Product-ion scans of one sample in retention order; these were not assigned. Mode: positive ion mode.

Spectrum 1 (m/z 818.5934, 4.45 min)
{"masses": [184.0719,635.4659,678.4718,718.5038,759.4593,800.5825,818.5920], "heights": [156,68,5,9,113,149,999]}

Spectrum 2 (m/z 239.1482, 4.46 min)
{"masses": [59.0495,84.0824,89.0625,98.9794,105.0306,163.0760,169.0995,170.0800,197.0955,197.1420], "heights": [125,149,231,81,403,999,53,106,114,172]}

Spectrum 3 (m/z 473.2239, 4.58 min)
{"masses": [117.0091,147.0194,147.1160,165.0298,210.9913,229.0017,305.0338,361.0969,417.1600,473.2227], "heights": [21,142,50,58,36,52,51,105,999,420]}

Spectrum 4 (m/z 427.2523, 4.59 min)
{"masses": [164.9847,165.0878,179.0002,180.9802,194.9964,247.0632,261.0772,263.0599,279.0925,427.2521], "heights": [124,18,219,49,59,92,33,21,20,999]}

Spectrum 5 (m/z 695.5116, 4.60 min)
{"masses": [146.9808,472.4540,512.4468,636.4406,695.5153], "heights": [7,9,226,307,999]}

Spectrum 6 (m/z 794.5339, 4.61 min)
{"masses": [86.0975,184.0724,611.4675,735.4593,776.5598,794.5364], "heights": [7,12,205,286,11,999]}

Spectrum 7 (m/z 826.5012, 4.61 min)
{"masses": [184.0720,185.0758,390.1615,608.3314,808.5817,826.5017], "heights": [123,30,12,38,561,999]}

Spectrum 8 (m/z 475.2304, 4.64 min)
{"masses": [147.0197,148.0238,165.0301,229.0024,363.1045,363.1966,417.1590,418.1609,419.1655,475.2294], "heights": [126,54,56,53,89,97,80,346,999,737]}

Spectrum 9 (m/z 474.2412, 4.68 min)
{"masses": [147.0197,165.0307,229.0019,361.0958,361.1923,362.1005,362.1959,417.1595,418.1636,418.2615], "heights": [113,42,37,36,53,81,126,219,999,78]}

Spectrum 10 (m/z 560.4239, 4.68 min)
{"masses": [88.1119,165.0888,429.3676,525.9005,542.4590,542.4877,558.6218,560.4238], "heights": [276,17,27,76,46,46,16,999]}

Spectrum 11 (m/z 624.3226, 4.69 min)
{"masses": [224.0550,281.1199,455.1297,456.1308,510.1891,511.1915,512.1951,567.2549,568.2566,624.3207], "heights": [23,23,38,35,23,110,153,43,121,999]}

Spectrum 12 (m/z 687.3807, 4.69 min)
{"masses": [627.3196,645.3307,646.3017,687.3740], "heights": [999,713,393,51]}

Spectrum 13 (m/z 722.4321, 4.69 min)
{"masses": [102.1282,453.1250,509.1865,565.2481,621.3129,722.4312], "heights": [283,19,81,62,941,999]}

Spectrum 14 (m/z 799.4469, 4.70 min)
{"masses": [184.0731,185.0757,781.5608,799.4489], "heights": [294,45,999,196]}

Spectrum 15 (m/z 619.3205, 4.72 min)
{"masses": [223.0514,271.2041,279.1183,309.7322,339.2548,377.0880,431.1405,453.1256,509.1896,565.2480], "heights": [658,193,368,145,114,201,300,718,692,999]}

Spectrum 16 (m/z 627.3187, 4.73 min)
{"masses": [223.0522,337.1832,454.1272,455.1314,510.1894,511.1932,565.2524,566.2529,567.2554,627.3201], "heights": [48,41,68,91,167,376,43,154,999,924]}

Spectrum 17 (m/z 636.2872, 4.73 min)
{"masses": [184.0750,335.1775,509.1902,522.9608,565.2357,565.2574,619.2991,621.2811,621.3159,636.2892], "heights": [109,196,169,110,114,165,239,200,999,438]}

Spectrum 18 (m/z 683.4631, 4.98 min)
{"masses": [59.0621,500.4449,510.1892,511.1935,567.2545,622.3150,623.3187,624.4377,643.2927,683.4651], "heights": [87,44,42,79,93,58,492,78,147,999]}

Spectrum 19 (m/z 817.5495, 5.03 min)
{"masses": [163.1109,179.1049,184.0726,219.1738,470.2271,632.3346,688.3962,744.4594,800.5213,817.5492], "heights": [52,96,87,270,65,106,222,137,142,999]}

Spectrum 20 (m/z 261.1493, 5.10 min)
{"masses": [98.9754,99.9789,141.0043,158.9960,159.0292,159.9977,160.0352,201.0190], "heights": [999,375,478,68,304,68,339,228]}

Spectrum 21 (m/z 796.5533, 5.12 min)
{"masses": [184.0725,613.4807,737.4759,778.5796,793.9711,796.5516], "heights": [63,109,190,24,8,999]}

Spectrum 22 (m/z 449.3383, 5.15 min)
{"masses": [59.0624,95.0876,175.1151,192.1210,263.2364,298.2857,375.3284,417.3855,431.3813], "heights": [999,59,81,84,132,105,118,83,253]}

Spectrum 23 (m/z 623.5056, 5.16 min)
{"masses": [67.0602,437.1221,438.1357,494.1939,510.2016,511.1945,550.2606,567.2527,606.3181,623.5027], "heights": [18,21,38,52,18,57,38,50,108,999]}

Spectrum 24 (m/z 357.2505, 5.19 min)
{"masses": [118.9198,162.9444,180.9545,236.2375,256.9659,264.2674,340.3592,341.0995,348.2411,357.2503], "heights": [80,210,58,55,85,87,677,79,260,999]}

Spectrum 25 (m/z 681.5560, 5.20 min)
{"masses": [468.4719,474.4691,492.4762,498.4866,509.1857,565.2465,620.4702,621.3121,622.4797,681.5540], "heights": [23,14,13,215,21,19,10,78,339,999]}

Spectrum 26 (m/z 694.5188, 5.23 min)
{"masses": [280.2628,448.7820,474.4663,492.4770,493.4813,579.5342,654.4179,664.9831,665.4834,694.5187], "heights": [20,30,96,94,29,46,35,75,45,999]}

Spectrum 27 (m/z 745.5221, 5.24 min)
{"masses": [184.0716,219.1726,686.4397,689.3988,713.4894,745.5184], "heights": [70,38,27,23,999,475]}

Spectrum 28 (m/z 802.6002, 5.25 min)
{"masses": [184.0726,784.5876,802.5979], "heights": [272,999,524]}

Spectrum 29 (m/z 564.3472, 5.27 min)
{"masses": [203.1427,217.1584,219.1738,260.1642,303.1686,346.1764,564.3446], "heights": [22,17,532,206,12,365,999]}

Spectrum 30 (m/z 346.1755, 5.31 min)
{"masses": [98.9834,159.1164,174.9891,217.1565,228.1001,244.1330,253.0007,260.1656,329.0050,346.1747], "heights": [24,46,27,84,28,171,65,372,61,999]}

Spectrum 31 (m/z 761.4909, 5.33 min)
{"masses": [184.0725,219.1733,540.4787,632.3359,664.4709,688.3910,723.5452,731.5266,732.0208,761.4839], "heights": [416,999,147,361,194,418,452,319,222,692]}

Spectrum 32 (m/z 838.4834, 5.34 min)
{"masses": [184.0720,655.6188,779.4611,779.4859,780.5487,809.0109,820.5969,822.5064,835.7739,838.4792], "heights": [54,10,35,10,16,10,143,40,15,999]}

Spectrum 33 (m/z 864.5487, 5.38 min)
{"masses": [184.0718,664.4697,665.5179,681.5066,724.5488,789.5095,804.5579,805.4929,846.5997,848.5743], "heights": [120,51,206,351,58,168,152,999,60,78]}

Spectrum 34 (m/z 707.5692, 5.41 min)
{"masses": [262.2588,494.4910,500.4862,518.4915,524.5012,648.4942,677.9970,707.5686], "heights": [6,16,16,18,161,266,8,999]}

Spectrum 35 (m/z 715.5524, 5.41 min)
{"masses": [198.0888,524.5011,540.4756,648.4935,649.4984,664.4681,665.4702,697.5503,707.5685,708.5672], "heights": [331,271,243,384,77,255,153,173,999,236]}

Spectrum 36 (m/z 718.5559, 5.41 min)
{"masses": [184.0741,185.0820,198.0893,282.2785,339.2882,444.2622,499.3895,577.5151,638.4702,718.5568], "heights": [473,53,37,531,72,96,58,94,66,999]}

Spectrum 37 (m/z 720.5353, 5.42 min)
{"masses": [184.0726,280.2643,461.7902,500.4834,518.4930,621.3524,680.4355,690.9982,691.5009,720.5357], "heights": [28,22,33,96,85,38,38,77,41,999]}

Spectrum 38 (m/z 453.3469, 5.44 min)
{"masses": [187.0358,421.4138,435.3778], "heights": [999,21,118]}

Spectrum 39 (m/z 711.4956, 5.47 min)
{"masses": [59.0621,146.9809,184.0734,528.4760,652.4688], "heights": [78,22,89,621,999]}

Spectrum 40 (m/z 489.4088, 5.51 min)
{"masses": [59.0622,167.0711,251.2570,341.0204,364.3500,429.0898,429.3773,431.3521,471.4099,489.4048], "heights": [174,9,10,25,23,44,35,35,10,999]}

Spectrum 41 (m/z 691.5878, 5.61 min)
{"masses": [124.9992,184.0730,185.0762,186.0773,673.5559], "heights": [20,999,324,125,29]}

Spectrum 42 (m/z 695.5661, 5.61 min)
{"masses": [184.0746,482.4922,488.4858,506.4940,512.5021,580.5395,636.4979,695.5697], "heights": [7,24,13,17,160,8,315,999]}

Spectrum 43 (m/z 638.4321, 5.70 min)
{"masses": [88.1130,223.0532,279.1144,335.1775,453.1264,509.1856,565.2510,621.3113,621.3982,638.4376], "heights": [147,62,94,48,72,332,201,999,48,345]}

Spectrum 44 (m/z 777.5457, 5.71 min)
{"masses": [146.9809,184.0723,571.4724,572.4771,593.4554,594.4581,717.4504,718.4527,752.5205], "heights": [65,122,42,92,218,876,147,999,92]}

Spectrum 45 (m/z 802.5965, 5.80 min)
{"masses": [146.9809,184.0729,219.1737,220.1768,597.4883,619.4711,743.4641,784.5863,785.5307,799.9507], "heights": [63,89,540,263,98,999,969,31,108,31]}

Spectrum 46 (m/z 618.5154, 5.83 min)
{"masses": [88.1123,122.1056,184.0712,261.2211,262.2252,341.3017,531.4103,583.3239,600.5093,618.5134], "heights": [418,9,11,9,9,65,105,78,13,999]}

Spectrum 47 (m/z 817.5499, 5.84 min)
{"masses": [179.1063,184.0727,185.0729,219.1736,470.2280,576.2755,688.3836,688.4042,744.4671,817.5514], "heights": [48,120,31,386,48,42,35,96,75,999]}

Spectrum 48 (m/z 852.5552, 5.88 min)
{"masses": [146.9811,184.0729,627.5336,647.5019,669.4863,793.4796,834.6015,849.8512,852.5544], "heights": [6,99,8,17,165,143,233,10,999]}

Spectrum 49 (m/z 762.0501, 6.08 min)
{"masses": [184.0730,502.3294,520.5125,573.4836,599.5065,621.4874,703.4606,703.4837,719.4579,762.0460], "heights": [231,93,29,28,45,112,37,68,47,999]}

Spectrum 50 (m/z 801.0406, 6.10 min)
{"masses": [184.0728,219.1737,502.3315,599.5071,618.5179,661.4215,742.5129,782.5641,784.5234,801.0408], "heights": [999,321,283,124,67,62,74,192,78,518]}

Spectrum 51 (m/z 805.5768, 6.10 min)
{"masses": [146.9807,184.0727,599.5036,600.5078,621.4860,622.4901,745.4797,746.4825,802.9639], "heights": [109,141,37,153,187,841,117,999,41]}

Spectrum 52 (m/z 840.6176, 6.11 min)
{"masses": [184.0720,600.5065,622.4858,657.4821,746.4926,781.4786,782.5703,805.5599,822.6015,822.6400], "heights": [370,69,169,54,110,63,999,75,83,336]}

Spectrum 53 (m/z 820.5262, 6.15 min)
{"masses": [162.9553,184.0723,198.0882,603.5341,637.4598,761.4548,791.0667,812.5863,817.9155,820.5283], "heights": [14,77,25,6,20,166,7,8,7,999]}

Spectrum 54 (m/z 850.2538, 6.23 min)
{"masses": [184.0732,281.0521,341.0194,355.0706,371.1024,429.0910,445.1207,815.2186,832.5896,850.2518], "heights": [495,101,104,339,301,194,195,220,97,999]}

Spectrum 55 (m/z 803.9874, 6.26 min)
{"masses": [146.9810,184.0729,313.2730,489.2380,599.5029,621.4861,745.4784,801.9677], "heights": [53,62,24,20,77,973,999,33]}

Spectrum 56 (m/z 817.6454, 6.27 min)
{"masses": [184.0726,185.0760,621.4847,646.4774,745.4816,758.4741,759.5739,806.5707,807.5688,817.6453], "heights": [910,123,188,75,102,81,383,134,78,999]}

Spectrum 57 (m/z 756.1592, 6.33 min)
{"masses": [124.9993,184.0724,185.0753], "heights": [21,999,33]}

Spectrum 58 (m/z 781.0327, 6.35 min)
{"masses": [146.9813,184.0726,185.0755,575.5036,576.5088,597.4866,598.4904,721.4810,722.4830,758.5748], "heights": [148,721,85,86,166,251,664,249,999,60]}

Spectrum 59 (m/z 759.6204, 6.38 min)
{"masses": [86.0975,124.9997,184.0724,184.9561,185.0747,497.3434,757.1327], "heights": [38,85,999,75,332,28,119]}

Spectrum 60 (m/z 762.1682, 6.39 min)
{"masses": [124.9988,184.0724,185.0756,186.0768,187.0799,760.1270], "heights": [28,999,466,455,102,28]}

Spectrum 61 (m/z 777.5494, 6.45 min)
{"masses": [184.0722,478.3300,502.3305,503.3312,575.5037,649.4247,649.9248,664.2703,737.4442,777.5452], "heights": [18,137,180,22,62,62,27,16,22,999]}

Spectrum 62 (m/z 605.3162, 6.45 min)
{"masses": [117.0096,343.1435,347.1775,399.1553,428.2507,575.3054,605.3174], "heights": [89,8,21,7,18,342,999]}

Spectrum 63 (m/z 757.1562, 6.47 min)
{"masses": [184.0726,185.0762,746.5847], "heights": [999,72,45]}

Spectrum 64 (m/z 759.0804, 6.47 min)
{"masses": [86.0974,124.9999,184.0728,185.0752,757.1323], "heights": [30,64,999,289,61]}

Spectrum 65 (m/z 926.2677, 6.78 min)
{"masses": [184.0729,355.0703,356.0775,357.0697,371.1026,372.1036,373.1019,430.0914,891.2364,926.2715], "heights": [82,117,92,129,133,156,105,110,155,999]}

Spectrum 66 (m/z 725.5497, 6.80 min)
{"masses": [203.1784,204.1821,266.2829,361.2733,362.2768,364.2607,365.2641,485.2852,584.5119,707.5270], "heights": [39,38,54,803,999,520,433,66,323,63]}

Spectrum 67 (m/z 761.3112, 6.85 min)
{"masses": [86.0971,124.9996,184.0725,184.9570,185.0748,496.3401,497.3427,759.1393], "heights": [33,71,999,22,405,21,25,117]}

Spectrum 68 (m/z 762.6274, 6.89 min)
{"masses": [124.9998,184.0732,185.0760,186.0778,760.1364], "heights": [45,999,530,261,70]}

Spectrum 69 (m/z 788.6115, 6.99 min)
{"masses": [86.0975,124.9998,184.0731,185.0758,186.0776,786.0673,788.6083], "heights": [8,20,366,198,99,32,999]}

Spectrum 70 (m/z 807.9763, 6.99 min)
{"masses": [146.9816,184.0729,185.0761,465.2372,603.5363,625.5177,749.5106,805.9761], "heights": [111,312,23,21,199,844,999,51]}

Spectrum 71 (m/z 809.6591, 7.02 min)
{"masses": [124.9993,146.9812,184.0731,604.5388,625.5165,626.5211,749.5101,750.5141,791.6436], "heights": [20,33,999,51,34,208,28,283,28]}

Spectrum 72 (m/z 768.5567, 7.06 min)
{"masses": [184.0733,341.3058,627.5364,768.5609], "heights": [87,115,999,712]}

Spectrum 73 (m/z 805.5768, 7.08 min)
{"masses": [184.0737,502.3300,503.3324,506.3610,507.3640,603.5376,663.4387,663.9408,664.2698,805.5750], "heights": [24,125,15,104,14,47,49,27,14,999]}

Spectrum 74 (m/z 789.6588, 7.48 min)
{"masses": [124.9992,184.0727,185.0755,787.0760], "heights": [42,999,329,70]}

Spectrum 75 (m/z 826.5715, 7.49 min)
{"masses": [162.9551,184.0726,185.0761,198.0883,643.5105,766.5087,767.5004,783.5374,789.6229,826.5768], "heights": [25,262,15,20,15,21,239,10,14,999]}

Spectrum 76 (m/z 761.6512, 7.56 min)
{"masses": [184.0732,185.0760,761.6489], "heights": [842,79,999]}

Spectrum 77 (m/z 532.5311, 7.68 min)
{"masses": [89.0592,149.0242,151.0951,280.2601,280.2728,319.2821,329.2108,333.3002,515.4062,532.5273], "heights": [31,50,570,45,30,79,21,117,40,999]}

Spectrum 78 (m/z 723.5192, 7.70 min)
{"masses": [439.2007,495.2664,506.3658,551.3273,607.3914,641.5093,663.4523,723.5287], "heights": [27,122,22,208,265,149,999,513]}

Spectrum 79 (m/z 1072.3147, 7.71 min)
{"masses": [281.0507,355.0698,371.1020,429.0889,445.1198,503.1045,612.5684,736.5602,1037.2615,1072.3114], "heights": [52,194,190,148,138,100,348,256,57,999]}

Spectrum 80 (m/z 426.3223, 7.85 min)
{"masses": [162.9468,180.9554,222.0213,240.0319,264.2687,285.1933,404.3199,417.3166,417.8189,426.3205], "heights": [156,18,39,16,119,17,37,158,43,999]}

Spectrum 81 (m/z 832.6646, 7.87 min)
{"masses": [184.0729,612.6100,626.5870,630.6183,649.5170,750.5806,773.5138,803.1252,803.6245,832.6624], "heights": [21,33,35,42,22,18,22,35,28,999]}

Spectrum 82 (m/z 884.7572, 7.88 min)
{"masses": [86.0966,146.9847,198.0888,652.6020,776.5936,813.6738,835.6646,866.7076,867.7057,884.7584], "heights": [47,9,30,333,310,57,142,11,17,999]}

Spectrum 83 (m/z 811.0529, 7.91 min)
{"masses": [184.0727,264.2687,626.5842,627.5885,628.5926,631.6240,751.5796,752.5837,792.6713,793.6763], "heights": [999,149,142,542,416,198,908,981,168,405]}

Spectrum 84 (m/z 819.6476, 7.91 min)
{"masses": [184.0723,586.5913,604.6050,612.6058,630.6154,636.6272,760.6185,790.1122,790.6175,819.6525], "heights": [55,22,35,43,37,47,137,48,41,999]}

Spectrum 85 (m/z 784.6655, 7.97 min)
{"masses": [184.0725,264.2682,586.5925,601.5170,604.6031,622.6132,643.5977,725.5091,766.6568,784.6629], "heights": [977,283,125,101,449,66,53,163,999,454]}

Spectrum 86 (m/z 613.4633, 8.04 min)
{"masses": [313.2739,314.2775,339.2897,340.2929,577.5196,578.5240,596.5353,613.4610], "heights": [75,83,69,77,26,999,27,110]}

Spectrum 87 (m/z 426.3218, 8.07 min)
{"masses": [118.9199,162.9466,184.0727,234.1204,262.2524,264.2678,417.3154,417.8172,424.3472,426.3205], "heights": [20,115,17,17,94,43,176,81,25,999]}

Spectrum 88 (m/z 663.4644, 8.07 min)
{"masses": [287.2348,341.3046,342.3087,361.2762,439.2000,495.2662,551.3298,607.3915,628.5380,646.5464], "heights": [100,350,285,101,272,960,999,898,368,261]}

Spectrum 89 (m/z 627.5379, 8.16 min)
{"masses": [269.2248,289.1745,293.2141,328.2938,339.2895,340.2891,341.3025,592.5383,610.5344,627.5465], "heights": [23,12,17,21,21,22,34,131,21,999]}

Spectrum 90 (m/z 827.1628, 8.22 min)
{"masses": [184.0729,185.0759,640.6015,764.5935,768.6020,797.6260,809.6939,823.6689,825.0392,827.1638], "heights": [999,22,180,179,28,34,33,71,23,515]}

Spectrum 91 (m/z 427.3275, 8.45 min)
{"masses": [162.9460,180.9558,185.1164,222.0196,240.0302,262.9795,264.2669,418.3231,418.8225,427.3281], "heights": [137,24,47,34,33,26,97,205,69,999]}

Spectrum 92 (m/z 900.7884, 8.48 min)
{"masses": [86.0974,198.0878,654.6172,695.6293,717.6143,778.6098,829.7155,837.6846,841.6040,900.7894], "heights": [53,38,246,33,43,233,50,122,283,999]}

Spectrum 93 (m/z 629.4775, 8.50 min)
{"masses": [261.1452,263.2380,264.2685,265.2547,275.1989,291.1954,293.2112,581.6071,611.6205,629.4786], "heights": [6,6,14,7,11,8,141,8,9,999]}

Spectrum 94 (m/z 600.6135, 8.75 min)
{"masses": [67.0538,121.1001,250.2520,252.2677,263.2435,264.2672,354.3705,439.3871,600.6060], "heights": [18,17,308,31,18,791,21,70,999]}

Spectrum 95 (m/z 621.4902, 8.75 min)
{"masses": [251.2560,265.2705,266.2823,267.2884,337.2735,354.3788,355.3776,509.1872,603.6272,621.4904], "heights": [28,51,106,74,24,53,56,28,268,999]}

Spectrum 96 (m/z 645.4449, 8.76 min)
{"masses": [262.2527,263.2554,264.2690,265.2698,369.3535,401.2225,439.2752,589.3820,627.6309,645.4446], "heights": [27,18,18,12,26,14,19,19,19,999]}

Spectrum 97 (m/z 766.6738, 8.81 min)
{"masses": [88.1117,184.0716,577.5158,581.5403,625.5198,701.5411,706.5022,707.4963,707.5167,766.6710], "heights": [213,97,24,28,61,27,38,57,27,999]}

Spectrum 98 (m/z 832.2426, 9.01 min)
{"masses": [184.0713,221.0832,281.0502,341.0187,355.0697,415.0351,429.0891,503.1060,577.1260,832.2427], "heights": [22,46,77,25,277,31,43,42,31,999]}

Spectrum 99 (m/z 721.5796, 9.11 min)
{"masses": [59.0618,184.0732,343.2184,369.3492,397.2747,451.2220,580.5384,704.5548,711.5638,721.5774], "heights": [20,25,31,22,112,29,60,45,112,999]}

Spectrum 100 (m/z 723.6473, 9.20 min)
{"masses": [59.0616,411.3337,577.5178,607.3775,641.5052,663.4528,663.4714,663.6148,681.6214,706.5080], "heights": [288,198,274,240,309,999,335,293,212,324]}

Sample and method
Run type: pooled QC
Data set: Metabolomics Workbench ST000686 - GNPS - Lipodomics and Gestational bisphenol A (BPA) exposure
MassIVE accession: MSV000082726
